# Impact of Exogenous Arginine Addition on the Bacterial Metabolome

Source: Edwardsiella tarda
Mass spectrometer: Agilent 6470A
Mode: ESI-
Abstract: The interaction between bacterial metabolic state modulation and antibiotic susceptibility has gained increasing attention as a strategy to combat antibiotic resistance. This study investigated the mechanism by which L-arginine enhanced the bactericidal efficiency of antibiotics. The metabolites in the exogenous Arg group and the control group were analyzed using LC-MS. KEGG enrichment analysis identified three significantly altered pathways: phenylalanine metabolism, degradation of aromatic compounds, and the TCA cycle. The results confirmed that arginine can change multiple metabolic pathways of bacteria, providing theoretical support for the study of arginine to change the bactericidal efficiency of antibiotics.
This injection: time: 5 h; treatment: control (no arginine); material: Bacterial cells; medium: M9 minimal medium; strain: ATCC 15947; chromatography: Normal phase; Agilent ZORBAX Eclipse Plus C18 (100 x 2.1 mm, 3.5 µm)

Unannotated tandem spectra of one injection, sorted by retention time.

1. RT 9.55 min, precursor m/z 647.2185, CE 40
78.9578:100
96.9681:6
152.9948:94
194.9136:5
208.9302:6
218.0893:11
218.1161:7
233.9615:11
267.2327:21
307.9987:35
326.0106:6
351.9879:23
421.2354:37
490.2925:5

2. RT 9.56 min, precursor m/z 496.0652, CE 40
78.9578:16
152.9948:31
267.2332:100
268.2363:28

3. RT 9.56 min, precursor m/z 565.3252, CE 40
78.9578:51
96.9684:5
152.9947:100
153.9981:6
217.9324:9
255.2326:36
256.2363:7
267.2317:11
268.2352:9
268.9744:4
497.2795:5
519.2031:7
565.3188:36

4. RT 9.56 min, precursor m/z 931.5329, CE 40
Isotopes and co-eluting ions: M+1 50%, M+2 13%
78.9578:13
152.9947:24
218.2376:5
267.2328:87
495.2725:100
496.2753:5

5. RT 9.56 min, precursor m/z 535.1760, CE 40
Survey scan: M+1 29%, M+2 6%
78.9578:51
99.9245:14
110.9840:11
115.9195:10
116.9273:11
152.9947:8
164.9950:6
178.8834:37
179.8913:18
180.8991:12
193.9071:32
194.9151:11
196.8941:40
210.9099:7
218.0179:8
266.9368:5
267.2325:10
535.1770:100

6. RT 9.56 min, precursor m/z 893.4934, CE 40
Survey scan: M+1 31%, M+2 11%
78.9578:4
267.2331:100
435.2514:41
893.4932:8

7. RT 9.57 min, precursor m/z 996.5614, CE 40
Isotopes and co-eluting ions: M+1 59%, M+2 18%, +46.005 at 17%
78.9577:24
152.9946:37
217.8579:12
267.2327:100
292.0593:15
495.2718:12
560.2987:93
561.3016:9

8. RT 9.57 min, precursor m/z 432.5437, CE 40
78.9578:35
152.9947:37
185.0216:11
196.1709:9
265.2169:100

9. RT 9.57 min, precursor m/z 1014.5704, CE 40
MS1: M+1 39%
78.9578:60
96.9684:6
152.9946:100
196.0372:7
218.2104:41
218.8728:4
267.2324:71
268.2365:12
464.2805:8
577.3236:8
578.3100:65
579.3207:5
760.2195:5

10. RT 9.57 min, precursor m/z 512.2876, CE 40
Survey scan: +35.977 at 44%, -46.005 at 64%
78.9577:28
152.9945:47
218.1519:6
218.1814:21
218.2187:21
220.9304:10
220.9507:8
220.9726:6
221.1143:4
253.2171:18
256.2377:8
267.2326:100
268.2353:11
282.2524:7
284.2549:8
333.8874:5
512.2939:22

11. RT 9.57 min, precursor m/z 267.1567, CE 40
66.8066:100

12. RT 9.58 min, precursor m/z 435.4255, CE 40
267.2334:100

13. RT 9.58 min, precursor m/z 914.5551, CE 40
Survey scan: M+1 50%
78.9578:19
140.0105:4
196.0374:9
267.2326:65
281.2482:100
435.2513:31
478.2934:97
479.2967:4

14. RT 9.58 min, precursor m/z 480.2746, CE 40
78.9578:33
80.9619:5
140.0106:7
152.9946:10
196.0373:10
197.0409:4
198.0417:6
253.2175:9
255.2327:53
281.2483:54
282.2517:55
283.2546:100

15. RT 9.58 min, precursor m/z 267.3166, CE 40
218.1516:100

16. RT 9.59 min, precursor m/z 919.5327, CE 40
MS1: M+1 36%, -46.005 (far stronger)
78.9577:14
152.9948:28
217.8027:15
217.8263:24
217.8541:4
255.2324:86
267.2331:10
268.2361:6
483.2722:100

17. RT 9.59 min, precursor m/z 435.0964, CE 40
267.2334:100

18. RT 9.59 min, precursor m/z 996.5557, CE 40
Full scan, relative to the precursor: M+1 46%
78.9578:29
152.9947:41
217.8732:22
267.2327:92
268.2357:5
292.0589:13
495.2732:8
560.2992:100
561.3044:5

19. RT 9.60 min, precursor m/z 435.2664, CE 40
267.2336:100

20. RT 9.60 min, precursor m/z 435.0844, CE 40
267.2334:100

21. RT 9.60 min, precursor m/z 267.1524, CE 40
267.1798:1
267.2333:100
267.2871:1
267.3045:1

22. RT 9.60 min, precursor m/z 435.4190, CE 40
267.2336:100

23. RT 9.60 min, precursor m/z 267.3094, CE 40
267.1483:1
267.1619:1
267.2333:100
267.2861:1
267.3011:1

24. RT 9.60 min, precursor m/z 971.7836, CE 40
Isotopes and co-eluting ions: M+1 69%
78.9578:11
152.9945:11
218.7619:6
267.2327:100
268.2365:5
435.2509:51

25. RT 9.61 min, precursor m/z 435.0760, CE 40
267.2334:100

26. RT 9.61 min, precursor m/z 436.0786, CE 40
267.2338:100
268.2362:18

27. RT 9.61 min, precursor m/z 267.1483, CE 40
267.1505:1
267.1622:1
267.2334:100
267.2861:1
267.3009:1

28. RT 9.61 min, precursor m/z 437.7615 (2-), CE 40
267.2328:54
268.2363:49
269.2392:100
270.2420:6

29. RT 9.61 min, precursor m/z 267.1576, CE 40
267.1667:1
267.2339:100
267.2869:1
267.3050:1

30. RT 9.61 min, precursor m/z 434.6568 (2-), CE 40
267.2331:100

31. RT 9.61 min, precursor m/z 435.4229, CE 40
267.2336:100
268.2360:4

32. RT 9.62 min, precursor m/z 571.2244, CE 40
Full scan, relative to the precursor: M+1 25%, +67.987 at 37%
78.9578:6
167.0104:4
217.9110:5
267.2328:100
268.2370:4
435.2511:41
503.2383:23

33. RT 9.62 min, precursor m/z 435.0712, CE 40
267.2335:100

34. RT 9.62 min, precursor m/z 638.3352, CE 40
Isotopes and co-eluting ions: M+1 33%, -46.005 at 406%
78.9578:57
96.9682:5
152.9948:100
267.2328:24
268.2364:6
421.2355:10
422.2401:7
574.2786:22
576.3116:5
606.3043:17

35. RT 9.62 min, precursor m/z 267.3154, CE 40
218.9913:100

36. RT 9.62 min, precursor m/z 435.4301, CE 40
267.2335:100

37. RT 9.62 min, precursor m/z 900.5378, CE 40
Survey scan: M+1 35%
78.9577:15
152.9946:10
196.0376:5
217.8792:7
267.2328:100
268.2352:5
281.2473:4
421.2355:6
435.2511:17
464.2778:56
478.2917:4

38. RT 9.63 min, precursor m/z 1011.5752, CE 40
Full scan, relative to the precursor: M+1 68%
78.9578:70
96.9685:5
152.9947:100
218.7461:5
218.7661:4
253.2172:24
267.2328:41
546.2857:16
560.3012:13
575.3083:25
1011.5684:32

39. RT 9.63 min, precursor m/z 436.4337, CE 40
267.2329:25
268.2366:100

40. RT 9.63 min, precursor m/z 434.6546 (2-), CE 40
267.2332:100

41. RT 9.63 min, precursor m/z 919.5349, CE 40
78.9579:19
152.0807:6
152.9942:28
183.0852:6
184.9583:5
220.8935:5
220.9145:17
220.9361:11
255.2326:82
256.2390:6
267.2328:10
280.8811:6
413.0785:6
483.2721:100
526.7213:6
618.6033:6
655.7703:6
887.1128:6

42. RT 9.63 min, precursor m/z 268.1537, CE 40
67.0575:100

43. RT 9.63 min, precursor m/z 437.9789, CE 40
267.2328:53
268.2363:52
269.2392:100
270.2421:9

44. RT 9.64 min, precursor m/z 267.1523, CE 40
66.8066:100

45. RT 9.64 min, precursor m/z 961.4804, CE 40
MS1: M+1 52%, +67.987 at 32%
78.9577:4
267.2328:100
435.2513:35
503.2380:9
893.4930:11

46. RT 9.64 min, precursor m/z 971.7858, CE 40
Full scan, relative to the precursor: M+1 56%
78.9579:9
152.9947:8
218.1623:12
267.2327:100
435.2511:48

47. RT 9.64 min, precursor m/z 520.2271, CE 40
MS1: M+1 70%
61.9871:68
78.9578:15
112.9844:12
152.9949:11
227.2012:14
248.9602:6
255.2329:4
267.2328:100
268.2365:7
292.0590:4
352.2108:6
435.2514:22
520.2222:35

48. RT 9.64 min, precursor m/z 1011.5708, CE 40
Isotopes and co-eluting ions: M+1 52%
78.9578:75
96.9682:5
152.9947:100
253.2166:25
267.2326:41
546.2809:16
560.2984:11
575.3082:25
1011.5709:25

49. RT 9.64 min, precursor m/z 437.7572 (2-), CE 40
267.2329:54
268.2363:50
269.2393:100
270.2423:6

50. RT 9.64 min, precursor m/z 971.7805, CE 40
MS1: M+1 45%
78.9578:9
152.9951:6
217.8542:8
217.8810:6
267.2327:100
435.2510:45

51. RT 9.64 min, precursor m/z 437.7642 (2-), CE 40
267.2331:53
268.2364:49
269.2394:100
270.2418:5

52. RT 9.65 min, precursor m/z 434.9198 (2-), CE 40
267.2333:100

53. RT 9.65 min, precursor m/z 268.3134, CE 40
67.0575:100

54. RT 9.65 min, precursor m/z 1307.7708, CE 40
217.9316:45
217.9575:9
267.2326:100
303.7923:5
435.2506:60
439.4220:5
1084.6755:6

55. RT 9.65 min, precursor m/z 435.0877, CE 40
267.2334:100

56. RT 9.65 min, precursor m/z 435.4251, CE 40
267.2335:100

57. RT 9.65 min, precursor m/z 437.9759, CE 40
78.9578:5
267.2328:50
268.2364:53
269.2393:100
270.2420:9

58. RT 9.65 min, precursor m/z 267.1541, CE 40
220.9279:100

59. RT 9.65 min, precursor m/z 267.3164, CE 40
267.1476:1
267.1620:1
267.2334:100
267.2868:1
267.3015:1

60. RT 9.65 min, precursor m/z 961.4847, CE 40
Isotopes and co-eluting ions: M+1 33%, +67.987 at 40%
78.9578:4
267.2327:100
435.2514:36
503.2384:9
893.4939:9

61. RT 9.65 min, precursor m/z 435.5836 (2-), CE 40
267.2336:100
268.2361:7

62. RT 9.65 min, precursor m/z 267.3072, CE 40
267.1658:1
267.2339:100
267.2870:1
267.3046:1
267.3202:1

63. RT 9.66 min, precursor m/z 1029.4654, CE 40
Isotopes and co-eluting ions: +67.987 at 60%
78.9578:7
267.2327:100
268.2363:6
435.2510:34
503.2379:21
893.4956:7

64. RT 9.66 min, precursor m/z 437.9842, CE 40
267.2329:53
268.2363:52
269.2392:100
270.2421:8

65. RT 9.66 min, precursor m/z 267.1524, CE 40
267.1664:1
267.1805:1
267.2333:100
267.3044:1

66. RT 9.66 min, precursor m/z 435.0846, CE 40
267.2334:100

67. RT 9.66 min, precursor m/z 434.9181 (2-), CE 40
267.2334:100

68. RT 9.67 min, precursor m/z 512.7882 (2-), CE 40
78.9577:13
152.9947:40
218.1888:8
253.2171:12
267.2326:100
268.2363:12
512.7906:8
603.3425:5
757.3467:13

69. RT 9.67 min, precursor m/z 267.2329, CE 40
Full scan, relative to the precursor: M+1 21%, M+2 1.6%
267.1623:1
267.2333:100
267.2861:1
267.3007:1

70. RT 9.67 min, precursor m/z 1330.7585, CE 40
110.9835:5
218.7504:8
218.7698:4
267.2329:100
268.2363:36
286.9575:5
435.2508:31
436.2536:14
893.4932:18
894.4985:39

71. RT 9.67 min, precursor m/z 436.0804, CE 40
78.9578:4
267.2337:100
268.2365:31

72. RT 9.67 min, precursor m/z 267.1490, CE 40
66.8067:100

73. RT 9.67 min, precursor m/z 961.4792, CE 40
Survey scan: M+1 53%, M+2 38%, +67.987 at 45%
78.9579:4
267.2329:100
435.2515:34
503.2395:9
893.4939:9

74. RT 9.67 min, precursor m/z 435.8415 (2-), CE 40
267.2336:100
268.2364:14
